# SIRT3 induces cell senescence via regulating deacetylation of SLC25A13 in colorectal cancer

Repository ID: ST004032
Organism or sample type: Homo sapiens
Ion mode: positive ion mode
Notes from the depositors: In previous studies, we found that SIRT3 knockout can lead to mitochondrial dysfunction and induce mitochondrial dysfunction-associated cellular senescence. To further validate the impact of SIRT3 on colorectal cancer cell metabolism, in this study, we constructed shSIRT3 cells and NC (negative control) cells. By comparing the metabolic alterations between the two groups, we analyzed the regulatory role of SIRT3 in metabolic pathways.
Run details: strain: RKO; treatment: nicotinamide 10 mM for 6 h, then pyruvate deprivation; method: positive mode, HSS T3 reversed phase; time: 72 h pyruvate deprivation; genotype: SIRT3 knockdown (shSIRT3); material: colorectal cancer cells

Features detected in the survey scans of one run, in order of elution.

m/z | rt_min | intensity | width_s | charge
84.0836 | 0.22 | 3.8e5 | 16 | -
115.0749 | 0.36 | 5.0e5 | 5 | -
115.0750 | 0.45 | 5.6e5 | 5 | -
84.0837 | 0.53 | 4.6e5 | 38 | -
115.0750 | 0.64 | 5.4e5 | 4 | -
181.9499 | 0.65 | 6.6e5 | 33 | -
101.0961 | 0.70 | 6.0e6 | 29 | -
115.0750 | 0.83 | 5.2e5 | 6 | -
113.9635 | 1.01 | 5.2e6 | 57 | -
118.9423 | 1.01 | 2.0e6 | 17 | -
136.9526 | 1.01 | 1.8e6 | 9 | -
192.9785 | 1.01 | 4.6e5 | 15 | -
100.0244 | 1.04 | 4.7e6 | 4 | 1
221.1480 | 1.04 | 7.5e5 | 4 | -
251.1586 | 1.04 | 5.4e5 | 5 | -
102.1151 | 1.04 | 4.8e5 | 6 | -
112.1119 | 1.06 | 3.9e6 | 6 | 1
179.5897 | 1.06 | 1.1e6 | 6 | -
358.1717 | 1.06 | 8.2e5 | 8 | -
234.1800 | 1.06 | 6.8e5 | 7 | -
159.0131 | 1.06 | 5.5e5 | 4 | -
201.0962 | 1.06 | 5.5e5 | 6 | -
130.6016 | 1.06 | 5.4e5 | 9 | -
193.0548 | 1.06 | 5.3e5 | 8 | -
151.0081 | 1.07 | 5.2e6 | 5 | 1
161.0287 | 1.07 | 5.2e6 | 5 | 1
218.9825 | 1.07 | 5.0e6 | 4 | 1
87.9937 | 1.07 | 4.5e6 | 5 | -
89.1075 | 1.07 | 3.1e6 | 9 | -
82.0141 | 1.07 | 3.0e6 | 5 | -
147.0495 | 1.07 | 2.8e6 | 5 | 1
156.0134 | 1.07 | 2.3e6 | 5 | 1
111.0093 | 1.07 | 2.2e6 | 6 | -
175.0443 | 1.07 | 1.7e6 | 6 | -
82.5373 | 1.07 | 1.7e6 | 5 | -
170.0654 | 1.07 | 1.6e6 | 6 | -
174.0239 | 1.07 | 1.6e6 | 5 | -
114.9874 | 1.07 | 1.5e6 | 5 | -
163.0442 | 1.07 | 1.3e6 | 5 | -
159.0495 | 1.07 | 1.3e6 | 6 | -
